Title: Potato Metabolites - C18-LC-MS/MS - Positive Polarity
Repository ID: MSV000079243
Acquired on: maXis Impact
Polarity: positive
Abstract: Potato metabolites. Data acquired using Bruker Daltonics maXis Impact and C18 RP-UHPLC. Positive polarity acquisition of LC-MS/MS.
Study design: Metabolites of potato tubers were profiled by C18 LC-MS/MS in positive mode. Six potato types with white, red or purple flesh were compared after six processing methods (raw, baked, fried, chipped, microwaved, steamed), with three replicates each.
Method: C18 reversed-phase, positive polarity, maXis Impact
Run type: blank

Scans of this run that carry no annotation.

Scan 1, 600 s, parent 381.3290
96.0067 10
111.0381 34
113.0171 10
116.0720 6
127.0341 12
129.0460 15
131.0299 14
131.0479 10
144.0184 7
145.0436 13
180.0759 7
251.9468 7
337.2661 8
346.2716 6
363.3146 22
364.3113 8
365.2976 8
381.3297 100

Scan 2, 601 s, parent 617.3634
162.0752 62
224.9391 29
261.0376 33
269.9363 35
280.2761 29
284.2743 25
289.0005 29
351.9557 32
391.9724 31
393.9675 40
415.9718 47
455.9777 28
456.4504 34
468.2416 30
475.9981 30
477.9804 48
540.0071 100
558.0152 45

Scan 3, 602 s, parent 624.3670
393.9694 6
455.9872 4
475.9909 5
477.9885 7
540.0053 18
558.0148 6
622.0296 100

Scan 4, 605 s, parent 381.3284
111.0387 36
112.0398 10
113.0163 9
119.0340 11
128.0696 9
129.0495 32
145.0447 28
168.9768 8
169.0466 7
295.1922 8
311.8457 9
347.2832 10
348.2701 7
363.3154 25
364.3153 18
365.2930 8
367.3016 8
381.3302 100

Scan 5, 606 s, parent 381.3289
84.9643 11
100.0242 19
110.0263 9
111.0395 22
113.0177 20
127.0361 13
129.0484 28
130.0507 17
145.0450 27
147.0247 9
195.0943 11
327.0222 10
335.2462 9
347.2961 11
363.3215 20
364.3139 10
365.2943 11
381.3290 100

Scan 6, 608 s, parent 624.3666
393.9695 4
475.9911 4
477.9875 6
540.0045 17
558.0157 6
622.0277 100

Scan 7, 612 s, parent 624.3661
393.9704 5
477.9873 6
540.0058 20
558.0147 5
622.0280 100

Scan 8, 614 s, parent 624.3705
455.9886 4
477.9879 7
540.0054 16
558.0159 8
622.0288 100

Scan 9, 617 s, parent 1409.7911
162.0755 19
193.0640 11
261.0382 22
262.2553 14
324.1392 15
437.0579 13
598.1403 40
599.1441 19
600.1454 12
650.6057 100
651.6129 40
652.6155 17
760.1791 18
910.6694 14
919.7041 12
1247.7391 15
1266.6519 11
1409.7823 16

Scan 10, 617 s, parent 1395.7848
162.0779 13
241.0805 10
261.0332 35
280.2757 11
298.2707 12
587.7623 11
598.1315 11
599.1443 17
636.5884 100
637.5936 31
638.6000 19
760.1938 19
760.2397 11
873.0309 10
1132.3313 12
1233.7148 13
1234.7310 15
1395.7671 13

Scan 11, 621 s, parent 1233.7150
133.0506 9
162.0726 25
163.0566 15
261.0368 21
298.2699 10
324.1374 8
437.0645 9
598.1347 18
598.2075 10
618.5797 11
636.5941 100
637.5925 34
638.5961 11
664.6246 13
665.6255 13
915.6927 9
922.2319 9
1233.7278 16

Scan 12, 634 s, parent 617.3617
109.0422 32
125.1012 25
125.9913 31
165.9408 27
275.0182 29
287.9406 30
289.9279 28
291.9394 29
292.9489 27
298.2676 33
309.9506 40
395.9572 46
455.9882 37
475.9939 47
477.9893 61
495.9987 35
540.0046 100
558.0050 28

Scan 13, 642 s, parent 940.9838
84.0870 15
86.0603 12
162.0744 26
261.0349 34
286.9899 14
298.2727 13
324.1270 51
486.1805 27
598.1286 32
599.1483 20
618.2355 25
664.6243 100
665.6249 55
666.6127 18
760.1925 19
761.1761 14
922.2465 27
924.2614 12

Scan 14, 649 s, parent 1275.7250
109.0255 12
137.1353 7
138.0495 7
144.0639 7
194.8114 8
204.0852 20
209.0437 8
283.0238 7
298.2725 9
573.4849 9
636.5907 100
636.8455 7
637.6000 48
638.5900 11
662.7237 7
855.5073 11
896.7193 8
1256.9554 8

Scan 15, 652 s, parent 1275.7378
138.0559 11
144.0675 14
186.0747 13
204.0881 24
267.1092 9
369.0795 9
421.9098 12
573.5201 18
575.5026 16
590.6486 16
636.5889 100
637.5953 46
638.6085 24
639.5840 10
662.6052 11
664.6120 18
698.2026 9
1169.8242 10

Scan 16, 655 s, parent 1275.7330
126.0547 9
138.0549 23
184.0722 10
186.0792 11
204.0857 27
262.0379 9
263.2334 9
298.2704 9
573.5042 17
618.6223 8
636.0172 10
636.5955 100
637.5966 39
662.6217 13
678.6133 11
680.7386 11
733.0500 9
821.9312 10

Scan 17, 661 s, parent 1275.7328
135.1216 14
162.0729 11
168.0694 14
186.0759 12
204.0859 28
449.1061 12
573.4927 23
618.2373 10
636.5309 17
636.5893 90
637.5915 100
638.5972 17
641.1882 11
642.1251 10
769.1276 11
855.5024 12
1072.6942 10
1101.1764 11

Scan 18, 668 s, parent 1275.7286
121.1039 10
126.0622 8
138.1383 9
162.0790 8
168.0675 14
186.0738 8
204.0841 10
261.0356 11
380.1744 9
457.1817 9
574.5045 9
618.5948 9
636.5926 100
636.7501 8
637.5957 27
638.5940 10
664.6182 10
665.6186 8

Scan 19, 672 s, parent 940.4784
104.0673 13
144.0633 13
162.0766 72
204.0818 15
228.1234 14
261.0420 16
280.2617 23
298.2715 14
306.1126 15
324.1238 20
486.1783 33
618.2216 13
647.6088 13
664.6193 100
665.6254 57
666.6272 20
760.1839 21
922.2499 22

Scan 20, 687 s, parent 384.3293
106.0523 11
131.0480 13
138.0542 8
140.9970 8
142.9349 9
145.0416 11
159.1098 11
177.1610 9
186.1377 9
187.0993 7
200.1059 7
213.0211 9
289.9921 8
299.9944 11
348.2989 10
364.4152 9
382.1310 9
384.3285 100

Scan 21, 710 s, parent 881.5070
153.1277 9
207.1249 9
283.0183 100
284.0217 18
285.0203 11
286.9863 24
305.9816 18
437.2178 14
597.5502 11
599.4988 19
601.5220 12
621.4762 19
636.6349 9
641.5149 14
787.5216 10
877.5073 15
879.4917 23
881.5193 26

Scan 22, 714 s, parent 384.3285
77.0079 10
87.0611 6
101.9725 5
116.9542 6
125.0945 8
132.0491 5
144.9578 5
145.0416 5
147.0335 5
158.0631 5
190.0480 7
203.0644 7
216.1258 5
233.9593 5
266.0963 4
323.0900 5
382.3371 11
384.3288 100

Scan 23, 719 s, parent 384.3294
99.0622 8
132.0492 7
133.0450 7
142.0804 5
145.0560 7
168.9924 5
175.1107 6
243.1040 4
245.9333 7
247.1509 4
299.0275 6
326.1387 5
345.3330 7
352.2995 6
379.9692 5
381.1561 5
382.3311 12
384.3272 100

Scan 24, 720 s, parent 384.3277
93.0434 11
111.1178 6
122.1081 9
130.0507 6
140.9710 6
145.0608 6
148.0503 8
184.9974 6
195.1306 6
207.1220 7
228.1204 7
239.1150 7
251.0957 6
309.1585 5
318.9326 5
344.3276 9
382.3296 8
384.3287 100

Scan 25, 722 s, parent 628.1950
207.0335 25
223.0634 80
224.0651 16
225.0409 25
226.0509 12
266.9960 18
281.0497 22
282.0455 13
283.0552 13
285.0101 61
286.0107 13
299.0612 34
355.0701 100
356.0677 35
357.0652 32
359.0257 18
361.0258 12
371.1041 13

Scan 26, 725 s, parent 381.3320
74.0429 76
111.0424 100
115.9651 67
117.0661 57
118.9387 67
124.0825 73
127.0318 69
132.0675 79
143.0586 58
145.0413 70
147.0312 58
158.0707 73
199.0357 67
213.0791 73
237.0718 58
326.3353 63
361.3045 75
363.3108 88

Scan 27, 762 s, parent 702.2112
207.0300 19
223.0638 47
225.0449 16
267.0001 23
281.0502 27
285.0082 38
297.0845 19
299.0584 58
300.0609 18
341.0205 20
355.0670 100
356.0692 27
357.0680 25
359.0257 41
361.0248 24
371.0991 35
372.0985 17
429.0927 21

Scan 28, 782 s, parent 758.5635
154.0814 8
184.0722 100
185.0756 9
205.0925 7
239.2380 6
262.3183 11
288.0282 6
319.2594 9
335.2538 6
337.2774 12
404.7950 6
575.5071 11
636.8807 6
755.4563 7
756.4872 8
756.5583 13
757.0275 9
758.5691 11

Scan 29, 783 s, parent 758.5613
85.1019 25
121.1039 13
124.9966 12
184.0719 100
261.2245 10
281.0053 10
284.2075 9
319.2629 9
322.2185 9
345.1555 9
416.7634 10
556.0310 10
576.5037 10
600.5869 13
638.0553 13
755.4337 17
756.4384 14
756.4819 10

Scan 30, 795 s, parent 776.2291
149.0428 25
209.0090 22
223.0607 38
225.0389 21
226.0429 16
266.9967 31
281.0505 15
282.0486 21
285.0113 16
299.0603 29
300.0504 22
355.0677 100
356.0683 38
357.0736 15
359.0280 18
371.1058 32
429.0937 32
503.1035 17

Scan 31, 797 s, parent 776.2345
223.0642 25
225.0440 24
281.0501 20
285.0077 35
297.0834 21
299.0605 38
341.0169 30
342.0088 13
355.0689 100
356.0659 22
357.0629 37
359.0254 39
360.0315 22
371.1010 34
373.0769 13
429.0858 29
431.0930 17
447.1214 14

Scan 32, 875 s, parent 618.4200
123.9941 18
208.1997 17
219.0238 14
252.9332 17
270.9286 17
274.9361 22
288.9980 14
393.9801 16
455.9929 32
457.9869 31
475.9871 19
477.9841 22
481.8416 15
511.2536 15
540.0084 100
558.0109 61
571.9971 14
597.4637 20
